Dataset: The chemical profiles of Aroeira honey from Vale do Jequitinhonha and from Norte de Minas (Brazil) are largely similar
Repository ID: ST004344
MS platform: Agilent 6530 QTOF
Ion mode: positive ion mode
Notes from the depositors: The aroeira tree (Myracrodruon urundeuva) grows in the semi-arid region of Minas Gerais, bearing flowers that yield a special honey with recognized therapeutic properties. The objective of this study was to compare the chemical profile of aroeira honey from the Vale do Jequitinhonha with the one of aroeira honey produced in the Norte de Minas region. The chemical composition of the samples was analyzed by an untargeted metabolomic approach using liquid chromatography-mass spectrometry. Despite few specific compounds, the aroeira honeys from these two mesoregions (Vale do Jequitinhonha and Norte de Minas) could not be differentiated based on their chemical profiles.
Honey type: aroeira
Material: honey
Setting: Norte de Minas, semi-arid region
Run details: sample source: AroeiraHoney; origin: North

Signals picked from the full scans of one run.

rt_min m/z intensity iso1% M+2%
11.56 136.073 1.2e3 - -
11.56 244.933 1.2e3 - -
11.57 185.111 3.1e3 - -
11.57 252.102 1.6e3 - -
11.57 231.045 1.6e3 - -
11.57 339.223 1.5e3 - -
11.57 172.068 1.2e3 - -
11.58 249.036 3.8e3 - -
11.58 193.065 3.6e3 - -
11.58 171.095 2.3e3 - -
11.58 213.075 2.1e3 - -
11.58 240.132 1.6e3 - -
11.58 419.153 1.5e3 - -
11.58 225.142 1.3e3 - -
11.58 641.214 1.3e3 - -
11.58 329.166 5.6e3 19 18
11.58 625.245 4.4e3 35 -
11.58 431.132 4.3e3 - -
11.58 603.266 4.1e3 - -
11.58 123.093 3.9e3 - -
11.58 393.292 3.5e3 - -
11.58 153.016 2.7e3 - -
11.58 407.119 2.7e3 - -
11.58 459.123 2.5e3 - -
11.58 124.985 2.2e3 - -
11.58 609.258 2.0e3 61 -
11.58 453.108 1.9e3 - -
11.58 253.102 1.8e3 - -
11.58 157.115 1.7e3 - -
11.58 245.026 1.7e3 - -
11.58 489.229 1.6e3 - -
11.58 353.297 1.6e3 - -
11.58 228.097 1.4e3 - -
11.59 255.052 4.5e3 - -
11.59 505.205 2.3e3 52 -
11.59 443.153 1.7e3 - -
11.59 647.225 1.3e3 - -
11.59 325.265 1.2e3 - -
11.59 389.107 1.2e3 - -
11.59 207.132 1.2e3 - -
11.60 257.129 3.6e3 - -
11.60 297.234 3.1e3 - -
11.60 212.087 3.0e3 - -
11.60 135.074 2.3e3 - -
11.60 414.154 1.8e3 - -
11.60 325.031 1.8e3 - -
11.60 460.156 1.6e3 49 -
11.60 163.106 1.4e3 - -
11.60 253.137 1.2e3 - -
11.61 301.207 4.8e3 15 -
11.61 414.265 3.5e3 - -
11.61 153.085 2.7e3 - -
11.61 563.287 1.8e3 - -
11.61 478.170 1.7e3 48 -
11.61 244.027 1.5e3 - -
11.61 110.065 1.4e3 - -
11.62 641.330 2.1e3 - -
11.62 139.106 1.9e3 - -
11.62 123.074 1.6e3 - -
11.62 293.127 1.3e3 - -
11.63 149.090 4.2e3 - -
11.63 229.136 2.6e3 - -
11.63 121.096 2.2e3 - -
11.63 281.092 1.8e3 - -
11.63 297.104 1.8e3 - -
11.63 451.209 1.7e3 - -
11.63 365.100 1.6e3 - -
11.63 244.936 1.5e3 - -
11.63 114.085 1.4e3 - -
11.63 441.292 1.3e3 - -
11.63 113.054 1.3e3 - -
11.63 277.094 1.2e3 - -
11.63 170.991 1.2e3 - -
11.63 325.092 3.1e3 - -
11.63 127.069 2.5e3 - -
11.63 467.188 2.0e3 - -
11.63 395.163 1.7e3 - -
11.63 478.164 1.4e3 - -
11.63 109.023 1.2e3 - -
11.64 137.090 5.0e3 - -
11.64 167.101 2.9e3 - -
11.64 503.257 2.2e3 - -
11.64 299.135 2.2e3 - -
11.64 179.100 2.2e3 - -
11.64 349.087 2.1e3 - -
11.64 151.106 2.0e3 - -
11.64 111.075 1.6e3 - -
11.64 269.121 1.4e3 - -
11.64 528.218 1.4e3 56 -
11.64 157.044 1.4e3 - -
11.64 112.985 1.3e3 - -
11.64 341.064 1.2e3 - -
11.65 399.174 3.1e3 37 -
11.65 123.038 2.0e3 - -
11.65 133.095 2.0e3 - -
11.65 489.147 1.5e3 - -
11.65 165.085 1.2e3 - -
11.67 268.108 3.3e3 - -
11.67 261.098 2.0e3 - -
11.67 412.171 2.0e3 - -
11.67 217.074 1.8e3 - -
11.67 269.097 1.7e3 - -
11.67 109.069 1.5e3 - -
11.67 943.994 1.4e3 - -
11.67 382.145 1.2e3 - -
11.68 227.118 3.7e3 - -
11.68 374.227 2.5e3 - -
11.68 195.086 2.4e3 - -
11.69 537.248 3.6e3 27 -
11.69 181.049 1.9e3 - -
11.69 336.098 1.2e3 - -
11.69 213.070 1.2e3 - -
11.69 455.181 1.2e3 - -
11.70 243.115 2.9e3 - -
11.70 286.137 1.3e3 - -
11.70 369.146 1.2e3 - -
11.71 406.213 3.2e3 38 -
11.71 348.117 1.7e3 - -
11.71 269.085 1.6e3 - -
11.71 565.287 1.3e3 - -
11.72 373.177 3.0e3 - -
11.72 241.116 2.7e3 - -
11.72 348.082 1.6e3 - -
11.72 318.122 1.4e3 - -
11.72 432.186 1.3e3 - -
11.73 353.093 2.2e3 - -
11.73 129.096 1.9e3 - -
11.73 357.198 1.6e3 - -
11.73 198.122 1.3e3 - -
11.73 395.202 1.3e3 - -
11.74 148.107 4.2e3 - -
11.74 111.084 1.5e3 - -
11.74 225.017 1.2e3 - -
11.74 243.112 1.8e3 - -
11.74 249.141 1.4e3 - -
11.74 377.142 1.3e3 - -
11.74 353.149 1.2e3 - -
11.75 243.147 2.0e3 - -
11.75 249.139 1.7e3 - -
11.75 268.062 1.4e3 - -
11.76 380.142 2.1e3 - -
11.76 149.054 1.9e3 - -
11.76 170.990 1.3e3 - -
11.76 215.119 1.3e3 - -
11.76 441.294 1.3e3 - -
11.76 349.113 1.2e3 - -
11.77 362.187 4.3e3 26 -
11.77 142.116 1.9e3 - -
11.77 123.075 1.8e3 - -
11.77 331.166 1.6e3 - -
11.77 255.111 1.4e3 - -
11.77 322.195 1.3e3 - -
11.77 141.953 1.2e3 - -
11.78 293.125 3.1e3 - -
11.78 344.145 2.1e3 - -
11.78 311.103 1.5e3 - -
11.79 393.111 4.5e3 - -
11.80 363.114 3.3e3 - -
11.80 232.022 3.1e3 - -
11.80 469.150 2.3e3 - -
11.80 371.057 2.0e3 - -
11.80 368.095 2.0e3 - -
11.80 194.969 1.9e3 - -
11.80 123.038 1.3e3 - -
11.80 251.117 1.3e3 - -
11.80 303.137 1.3e3 - -
11.80 218.044 1.2e3 - -
11.80 362.095 1.2e3 - -
11.80 234.055 5.5e3 - -
11.80 495.091 4.6e3 24 -
11.80 237.001 4.4e3 - -
11.80 250.033 4.2e3 - -
11.80 237.104 3.2e3 - -
11.80 379.102 2.8e3 - -
11.80 107.043 2.8e3 - -
11.80 217.045 2.7e3 - -
11.80 331.104 2.0e3 - -
11.80 289.147 1.8e3 - -
11.80 365.025 1.8e3 - -
11.80 288.973 1.7e3 - -
11.80 235.058 1.6e3 - -
11.80 221.022 1.6e3 - -
11.80 361.210 1.6e3 - -
11.80 359.015 1.4e3 - -
11.80 105.038 1.4e3 - -
11.80 479.117 1.3e3 - -
11.80 355.089 1.3e3 - -
11.80 307.143 1.2e3 - -
11.80 197.111 1.2e3 - -
11.81 309.124 3.5e3 25 -
11.81 175.018 2.7e3 - -
11.81 445.792 2.6e3 - -
11.81 211.073 2.5e3 - -
11.81 233.067 1.7e3 - -
11.81 384.191 1.3e3 - -
11.81 355.169 1.3e3 - -
11.81 281.039 1.3e3 - -
11.82 321.119 5.5e3 25 -
11.82 262.233 3.4e3 - -
11.82 198.142 1.9e3 - -
